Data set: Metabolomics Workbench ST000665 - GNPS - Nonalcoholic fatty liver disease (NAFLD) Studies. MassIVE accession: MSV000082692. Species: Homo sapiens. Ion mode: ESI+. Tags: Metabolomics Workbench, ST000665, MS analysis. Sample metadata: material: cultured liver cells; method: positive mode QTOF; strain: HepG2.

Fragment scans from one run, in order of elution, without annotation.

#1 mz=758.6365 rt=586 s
-----
184.0737  63
195.0360  3
369.3526  13
371.0558  8
480.5517  29
564.5690  11
565.0800  3
617.5432  8
740.7377  2
741.6829  7
756.2236  3
758.6299  100
-----

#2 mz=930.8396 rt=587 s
-----
579.4955  11
589.5164  12
591.5336  13
603.5309  65
605.5122  42
607.5229  8
615.5324  7
617.5360  45
619.5314  8
629.5507  25
631.5287  100
657.5414  7
895.7638  16
913.7786  57
-----

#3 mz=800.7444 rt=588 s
-----
184.0741  11
195.0363  1
217.0210  2
218.0210  1
264.2662  1
411.0476  2
412.0502  2
453.4282  1
544.5102  2
606.6472  6
659.5853  1
718.6446  1
782.6838  1
800.7419  100
-----

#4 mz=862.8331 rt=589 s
-----
59.0630  8
88.0760  1
522.5311  1
547.4755  1
549.4875  1
563.4786  2
563.5168  1
575.5010  13
577.5185  2
603.5338  11
804.7779  3
845.7221  1
860.0454  1
862.8289  100
-----

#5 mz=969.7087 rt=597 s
-----
116.9683  6
195.0355  100
621.4877  14
622.4916  26
623.5010  58
624.5056  100
649.5123  5
650.5195  7
695.5004  6
696.5062  10
698.5236  9
775.6036  5
887.6821  16
952.7615  30
-----

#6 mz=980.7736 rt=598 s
-----
184.0724  4
217.0160  2
635.5065  11
695.4949  3
785.6653  1
786.5925  39
786.6598  24
898.6722  2
898.7849  2
945.8010  3
963.7789  3
980.7831  100
-----

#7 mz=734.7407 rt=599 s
-----
184.0735  100
348.3633  20
366.3700  3
369.3519  5
698.7155  7
716.7287  56
734.7342  11
-----

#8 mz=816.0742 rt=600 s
-----
184.0733  25
250.2522  17
516.5134  100
798.7698  13
-----

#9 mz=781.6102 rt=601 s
-----
481.4237  33
482.4280  48
496.4431  38
507.4391  49
508.4449  87
509.4554  57
510.4600  100
521.4538  33
522.4587  71
535.4690  50
536.4770  94
550.4910  46
564.5051  51
578.5219  31
-----

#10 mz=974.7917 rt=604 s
-----
195.0369  48
575.5052  25
603.5332  42
619.5331  20
631.5618  35
647.5561  39
657.5792  41
659.5998  40
674.5755  19
675.5882  76
685.6094  44
914.6817  36
939.8373  100
957.8367  30
-----

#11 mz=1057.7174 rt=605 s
-----
116.9689  5
195.0362  100
863.7043  24
899.7119  10
975.7443  4
1057.7161  77
-----

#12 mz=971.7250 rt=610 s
-----
195.0354  95
313.2742  8
339.2887  9
623.4991  28
624.5041  57
625.5184  52
626.5172  100
648.5126  9
649.5158  20
650.5188  38
672.5069  14
697.5117  8
698.5203  15
954.7614  37
-----

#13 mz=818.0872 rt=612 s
-----
184.0736  22
252.2766  11
314.2800  11
509.4561  67
516.5106  23
518.5270  58
521.4595  33
535.4730  82
537.4882  66
544.5510  13
549.4893  100
563.5029  75
577.5231  49
800.7812  14
-----

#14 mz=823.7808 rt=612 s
-----
522.4592  32
523.4642  57
524.4671  45
525.4755  12
548.4755  23
549.4822  55
550.4888  88
551.4947  100
552.4979  88
576.5064  16
577.5118  40
578.5160  43
579.5217  22
580.5288  20
-----

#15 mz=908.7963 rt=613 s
-----
293.2274  3
311.2379  7
561.4844  5
563.5021  100
609.4878  13
621.4869  5
623.5024  12
635.5032  11
637.5172  7
649.5175  13
891.7410  17
-----

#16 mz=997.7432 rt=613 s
-----
116.9694  5
195.0370  100
339.2920  4
601.5179  4
649.5176  21
650.5246  36
651.5351  25
652.5385  46
673.5214  3
674.5202  5
697.5215  4
698.5225  9
980.7762  16
994.5847  3
-----

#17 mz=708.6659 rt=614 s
-----
109.1021  7
149.1334  10
161.1324  6
177.1644  7
203.1807  8
217.1947  11
257.2268  7
259.2410  11
271.2444  6
285.2591  9
327.3064  11
409.3823  64
691.6353  10
708.6602  100
-----

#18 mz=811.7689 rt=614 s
-----
510.4597  38
511.4620  61
512.4663  50
536.4741  52
537.4807  93
538.4834  100
539.4941  56
540.4960  43
550.4907  40
551.4956  82
552.4984  67
564.5063  35
565.5112  66
566.5128  71
-----

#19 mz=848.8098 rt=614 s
-----
547.4717  24
548.4753  66
549.4797  75
550.4909  40
551.4945  42
574.4916  19
575.4996  51
576.5060  91
577.5087  100
579.5245  12
603.5282  22
604.5383  20
605.5418  28
831.7359  19
-----

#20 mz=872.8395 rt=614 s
-----
263.2381  10
311.2593  10
339.2901  15
547.4716  28
549.4869  17
573.4839  93
575.4991  92
599.5024  16
601.5146  100
603.5305  40
627.5341  10
629.5489  10
837.7318  12
855.7396  51
-----

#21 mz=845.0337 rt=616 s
-----
184.0737  20
233.1904  32
523.4615  10
545.4590  31
545.5469  11
547.4670  15
562.4963  17
571.4704  17
573.4871  37
575.5006  100
577.5148  57
590.5197  13
813.7034  12
827.7039  18
-----

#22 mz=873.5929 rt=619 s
-----
549.4869  38
550.4902  52
573.4862  54
574.4888  73
575.5023  18
576.5056  29
578.5219  15
600.5061  18
601.5174  16
602.5213  31
603.5326  72
604.5347  100
628.5376  10
856.7446  25
-----

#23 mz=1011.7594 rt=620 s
-----
116.9688  4
195.0363  85
625.5276  4
853.7202  17
929.7396  3
953.7498  9
953.7764  3
1011.7457  100
-----

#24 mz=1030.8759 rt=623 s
-----
100.1127  6
195.0351  2
601.5074  1
603.5464  2
604.5627  4
713.6437  3
715.6584  2
848.7423  3
848.7736  3
970.7217  1
971.7029  3
995.9198  1
1027.4172  2
1030.8734  100
-----

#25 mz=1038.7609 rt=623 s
-----
116.9656  9
195.0361  100
196.0392  18
677.5388  5
802.6862  7
844.7032  16
854.7374  7
880.7515  68
953.7552  34
953.8154  13
956.7366  6
985.7574  25
1021.8145  9
1021.8414  6
-----

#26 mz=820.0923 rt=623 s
-----
95.0954  10
222.7977  4
222.9031  12
227.1819  20
229.7525  4
537.4899  37
548.4771  6
549.4911  31
577.5090  100
-----

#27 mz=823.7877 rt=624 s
-----
313.2735  3
521.4558  4
522.4591  6
523.4714  35
524.4747  58
549.4865  61
550.4894  100
551.5021  31
552.5059  60
577.5190  28
578.5215  63
806.7318  3
-----

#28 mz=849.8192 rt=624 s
-----
265.2529  5
548.4748  7
549.4843  77
550.4874  100
551.5001  7
552.5079  11
575.5006  52
576.5034  73
577.5154  61
578.5181  81
603.5329  30
604.5355  54
832.7449  16
847.0450  5
-----

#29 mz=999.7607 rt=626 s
-----
116.9685  5
195.0350  100
650.5314  4
651.5287  3
653.5450  3
654.5555  8
879.7535  3
894.8663  8
917.7283  4
917.7567  5
939.7676  4
-----

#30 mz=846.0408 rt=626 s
-----
184.0766  31
477.2723  16
563.5043  100
572.5646  23
575.4999  31
575.5195  20
576.5007  16
577.5118  18
589.5293  18
591.5282  15
591.5523  24
603.5419  20
787.5953  19
828.8072  16
-----

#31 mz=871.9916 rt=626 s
-----
184.0754  72
397.3764  20
523.4677  22
548.4614  23
549.4937  35
572.5824  100
573.4910  76
577.5160  24
589.5969  18
598.5822  65
600.6082  48
603.5415  87
605.5687  24
854.7168  22
-----

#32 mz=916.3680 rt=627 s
-----
59.0630  4
610.8741  9
611.8793  100
612.8858  90
613.8925  34
614.8962  3
-----

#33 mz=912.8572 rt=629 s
-----
339.2904  19
575.5029  15
577.5187  14
589.5190  88
591.5334  40
603.5341  100
613.5185  84
615.5309  11
625.5170  12
627.5347  27
639.5333  12
641.5507  16
894.8609  12
895.7745  44
-----

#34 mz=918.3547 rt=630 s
-----
612.8842  11
613.8907  100
614.8947  12
918.3496  94
-----

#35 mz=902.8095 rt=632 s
-----
577.5168  25
578.5217  50
579.5240  47
601.5173  17
602.5216  43
603.5281  77
604.5372  28
605.5410  33
628.5385  15
629.5420  22
630.5533  7
631.5567  11
885.7796  27
902.8015  100
-----

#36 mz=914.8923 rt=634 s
-----
339.2894  6
563.5045  8
577.5183  15
589.5186  28
591.5341  14
601.5187  15
603.5339  59
615.5332  100
617.5503  20
627.5343  8
629.5493  25
641.5488  13
643.5653  8
897.7906  30
-----

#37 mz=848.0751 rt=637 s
-----
523.4781  51
547.4780  39
548.4872  100
549.4867  91
551.4843  39
551.5143  91
565.5207  97
576.5100  93
577.5350  100
579.5404  33
591.5532  34
760.5892  31
789.6135  55
830.8265  48
-----

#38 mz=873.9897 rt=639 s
-----
184.0726  27
265.2605  7
573.4995  12
574.4864  19
575.5081  12
591.5343  100
600.6204  7
601.5033  6
602.5214  10
602.6276  13
603.5343  87
604.5248  11
604.5463  8
815.6931  11
-----

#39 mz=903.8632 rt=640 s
-----
265.2531  7
339.2900  6
576.5061  10
577.5181  11
578.5212  18
603.5303  79
604.5339  100
605.5595  11
606.1475  8
606.5392  11
629.5494  7
630.5529  16
632.5685  11
886.7911  30
-----

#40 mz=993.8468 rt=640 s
-----
59.0634  3
617.5578  2
693.5821  1
694.5991  2
706.5793  1
708.5903  1
908.7774  33
933.7947  1
935.8252  1
958.8286  1
976.8257  5
976.8457  2
984.7894  2
993.8577  100
-----

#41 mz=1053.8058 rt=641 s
-----
116.9688  5
195.0367  100
1053.8002  77
-----

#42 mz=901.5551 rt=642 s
-----
563.5023  18
577.5158  74
578.5260  63
589.5163  18
591.5306  66
601.5216  31
602.5209  39
603.5318  100
604.5377  30
605.5500  23
617.5496  39
627.5313  16
628.5333  24
631.5697  23
-----

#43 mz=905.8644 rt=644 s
-----
577.5166  7
578.5195  12
579.5247  6
580.5302  6
591.5334  7
592.5380  12
603.5313  22
604.5366  61
605.5425  86
606.5483  100
618.5522  12
631.5586  8
632.5656  12
888.8005  11
-----

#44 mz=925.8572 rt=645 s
-----
265.2513  20
339.2909  14
589.5176  55
591.5313  40
601.5115  16
603.5290  99
605.5489  21
617.5457  100
629.5465  49
631.5639  60
643.5491  15
645.5749  15
908.7687  13
916.8216  16
-----

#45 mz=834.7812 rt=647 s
-----
535.4694  10
535.5038  44
537.5251  9
549.4853  16
559.7192  11
561.5216  59
563.5378  100
565.5292  7
575.5015  20
576.5060  6
577.5227  29
591.5525  7
651.5278  6
834.7762  95
-----

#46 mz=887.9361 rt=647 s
-----
239.2370  5
265.2512  5
551.5016  29
563.4901  4
565.5121  6
577.5124  60
579.5289  44
591.5322  21
603.5375  23
605.5450  100
607.5637  8
631.5569  7
631.5792  9
878.7642  4
-----

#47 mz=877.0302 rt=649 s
-----
551.5012  3
575.5006  7
577.5183  100
579.5324  5
603.5331  45
605.5471  7
859.7758  3
-----

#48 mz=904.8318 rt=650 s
-----
265.2527  9
577.5138  69
603.5294  90
605.5441  100
606.5852  7
606.9533  7
607.1592  11
607.3539  7
607.5372  9
631.5601  62
633.5811  12
887.8018  26
901.9293  8
904.8235  59
-----

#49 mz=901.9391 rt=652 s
-----
565.6371  16
577.5088  35
577.5319  21
578.5185  52
591.5213  19
601.5234  48
602.5245  100
602.6128  22
603.5237  41
604.5364  44
628.5189  16
883.7537  36
883.7836  48
884.9055  26
-----

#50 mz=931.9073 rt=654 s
-----
578.5216  11
603.5316  60
604.5346  76
605.5498  27
606.5508  40
629.5486  21
630.5516  38
631.5618  75
632.5646  100
634.5851  10
657.5789  8
658.5831  19
660.5994  12
914.8219  34
-----

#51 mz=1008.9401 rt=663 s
-----
603.5331  27
627.5319  12
629.5474  12
631.5645  54
633.5784  13
655.5647  15
657.5803  31
659.5944  19
681.5801  34
683.5956  16
685.6110  43
687.6259  25
709.6114  91
991.8671  100
-----

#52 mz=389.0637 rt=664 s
-----
116.9687  32
134.9792  5
195.0369  100
371.0568  20
389.0658  6
-----

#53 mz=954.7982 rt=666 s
-----
184.0752  11
603.5350  81
605.5558  13
619.5644  9
620.5646  12
627.5384  11
631.5673  20
632.5660  10
647.5955  7
648.6047  21
655.5635  91
660.6102  10
760.5872  100
937.8229  31
-----

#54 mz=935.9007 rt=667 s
-----
579.5255  13
604.5370  22
605.5405  44
606.5474  48
607.5565  37
608.5587  29
632.5687  17
633.5731  43
634.5824  76
635.5880  100
636.5908  83
661.6033  17
662.6084  20
918.8461  11
-----

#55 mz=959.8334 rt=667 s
-----
575.5019  20
576.5053  28
603.5318  48
604.5349  63
606.5509  19
631.5635  40
632.5658  60
634.5833  24
658.5825  24
659.5926  74
660.5949  100
686.6142  18
688.6283  39
942.8529  33
-----

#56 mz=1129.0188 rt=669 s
-----
547.4714  7
549.4869  4
573.4824  5
575.5020  29
577.5188  7
601.5147  6
603.5336  17
829.7277  13
855.7373  6
857.7604  8
883.7773  1
964.8309  1
1111.9799  4
1129.0026  100
-----

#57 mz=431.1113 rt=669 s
-----
116.9686  20
195.0362  72
237.0829  100
431.1097  8
-----

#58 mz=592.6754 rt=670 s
-----
284.3312  2
340.3943  2
590.7789  9
592.6709  100
-----

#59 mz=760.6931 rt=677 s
-----
184.0741  100
369.3506  47
383.3676  6
760.6938  12
-----

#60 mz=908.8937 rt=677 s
-----
523.4713  20
551.5024  26
579.5330  60
607.5633  100
635.5947  87
663.6263  22
-----

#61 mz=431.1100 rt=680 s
-----
116.9689  19
134.9796  3
195.0370  74
237.0840  100
431.1118  7
-----

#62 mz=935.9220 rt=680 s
-----
549.4863  38
550.4901  53
577.5187  32
578.5219  50
605.5496  32
606.5532  55
633.5805  35
634.5836  69
635.5963  55
636.5988  100
661.6118  45
662.6146  94
664.6307  51
690.6464  34
-----

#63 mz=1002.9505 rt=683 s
-----
59.0633  16
592.5378  12
604.5364  31
605.5370  25
618.5530  15
619.5574  14
675.6146  12
688.6310  14
689.6315  14
701.6408  19
702.6448  79
703.6481  100
715.6512  13
985.9066  19
-----

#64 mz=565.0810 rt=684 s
-----
116.9684  3
195.0363  28
268.9494  3
310.9970  6
329.0081  13
371.0551  100
565.0823  7
-----

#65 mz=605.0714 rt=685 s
-----
217.0181  100
411.0475  73
605.0725  7
-----

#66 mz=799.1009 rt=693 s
-----
217.0186  63
411.0476  100
587.0566  4
605.0736  31
799.1019  17
-----

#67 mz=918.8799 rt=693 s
-----
575.5022  14
591.5336  4
593.5852  6
603.5317  11
605.5467  4
617.5573  5
619.6013  100
621.6155  12
645.6132  32
647.6323  72
901.8600  14
918.8734  92
-----

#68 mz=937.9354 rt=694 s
-----
523.4713  4
524.4754  6
551.5029  34
552.5059  48
579.5344  7
580.5359  10
607.5656  4
608.5693  8
635.5936  12
636.5997  21
663.6272  44
664.6305  100
691.6530  5
692.6619  12
-----

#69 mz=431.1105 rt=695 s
-----
116.9692  20
134.9798  4
195.0367  76
237.0835  100
431.1110  9
-----

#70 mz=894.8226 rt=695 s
-----
367.3359  7
369.3521  11
595.5427  56
621.5578  89
623.5754  66
649.5877  33
894.8238  100
-----

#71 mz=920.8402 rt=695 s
-----
367.3336  3
621.5594  100
623.5764  15
647.5742  7
649.5893  39
920.8404  68
-----

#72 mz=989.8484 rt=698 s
-----
575.5027  12
576.5060  16
577.5174  10
578.5220  13
603.5329  51
604.5360  64
688.6296  8
689.6406  72
690.6431  100
715.6581  7
716.6611  16
717.6741  9
718.6772  23
972.9007  11
-----

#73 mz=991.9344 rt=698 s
-----
577.5074  3
578.5139  3
603.5301  3
604.5359  11
605.5399  15
606.5427  10
689.6398  4
690.6448  17
691.6484  31
692.6518  27
718.6696  4
719.6782  3
720.6809  3
991.9302  100
-----

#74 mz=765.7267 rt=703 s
-----
59.0636  10
59.0769  7
184.0687  10
288.2723  2
369.3481  17
370.3505  19
383.3598  56
384.3644  17
624.5134  34
707.5223  7
707.5468  3
748.6951  20
765.7168  100
-----

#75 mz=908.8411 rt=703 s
-----
367.3373  5
369.3502  5
595.5403  3
607.5541  4
609.5585  61
621.5593  31
623.5745  43
626.5179  2
635.5756  31
637.5902  12
649.5897  38
908.8348  100
-----

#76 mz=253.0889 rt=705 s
-----
59.0637  49
88.9378  3
114.9531  3
116.9689  84
134.9778  8
152.9905  4
195.0376  100
253.0908  10
-----

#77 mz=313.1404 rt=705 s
-----
62.9853  5
91.0555  86
105.0281  8
121.0276  7
149.0228  100
149.0458  5
205.0867  38
222.1163  10
226.9895  20
239.0702  11
269.0343  5
278.2172  9
295.0797  7
313.1445  26
-----

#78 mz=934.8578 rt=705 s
-----
367.3341  3
369.3520  5
621.5568  7
623.5778  8
633.5762  4
635.5734  66
637.5889  3
647.5701  9
649.5898  39
661.5997  8
663.6199  3
675.6052  2
934.8573  100
-----

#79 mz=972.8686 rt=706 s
-----
369.3519  3
649.5897  13
673.5887  100
972.8731  88
-----

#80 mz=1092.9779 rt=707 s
-----
343.2968  1
681.5827  7
689.6465  1
709.6046  2
715.6560  11
741.6815  1
743.6899  1
793.7100  6
1007.8936  17
1010.9091  1
1048.8821  1
1057.9474  1
1075.9615  12
1092.9861  100
-----

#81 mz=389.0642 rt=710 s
-----
116.9684  32
134.9788  6
195.0364  100
371.0545  19
389.0641  6
-----

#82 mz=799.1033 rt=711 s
-----
217.0182  56
393.0370  3
411.0464  100
587.0642  4
605.0730  32
799.0991  16
-----

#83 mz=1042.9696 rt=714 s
-----
603.5316  15
629.5460  2
631.5632  27
657.5770  4
659.5928  8
687.6254  8
689.6435  5
715.6570  29
717.6721  4
741.6733  2
743.6875  47
771.7126  2
1025.9452  7
1042.9651  100
-----

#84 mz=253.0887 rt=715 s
-----
59.0636  47
88.9384  4
114.9528  3
116.9689  87
134.9789  6
152.9889  3
195.0376  100
253.0891  9
-----

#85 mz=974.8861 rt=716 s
-----
367.3353  2
621.5605  3
623.5775  10
647.5759  9
648.7332  3
649.5897  57
675.6071  76
677.6216  4
974.8873  100
-----

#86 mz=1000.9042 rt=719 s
-----
369.3506  3
621.5565  7
623.5718  4
649.5876  46
673.5885  4
675.6062  4
677.6227  9
701.6197  54
1000.9006  100
-----

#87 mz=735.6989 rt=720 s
-----
121.0981  2
184.0732  29
185.0811  6
259.2409  2
287.2721  4
301.2932  4
349.3421  3
367.3617  4
369.3499  35
447.4219  16
459.4156  5
527.4801  2
569.5305  3
735.6999  100
-----

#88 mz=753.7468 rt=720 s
-----
161.1322  3
369.3516  92
370.3552  100
-----

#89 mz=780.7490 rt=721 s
-----
369.3516  43
370.3540  100
371.3585  39
597.4902  4
780.7496  61
-----

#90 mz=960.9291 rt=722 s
-----
575.5002  5
577.5157  7
603.5327  13
605.5508  5
633.5862  4
635.6293  5
648.7370  62
659.5910  5
661.6375  100
673.6508  3
675.6637  6
687.6484  17
689.6525  8
943.8820  4
-----

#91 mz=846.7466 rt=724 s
-----
184.0723  5
547.4720  19
549.4864  9
573.4886  5
575.5004  32
577.5170  7
603.5406  4
648.7366  8
650.7249  2
652.7504  6
661.6053  2
788.6149  30
829.7274  2
846.7494  100
-----
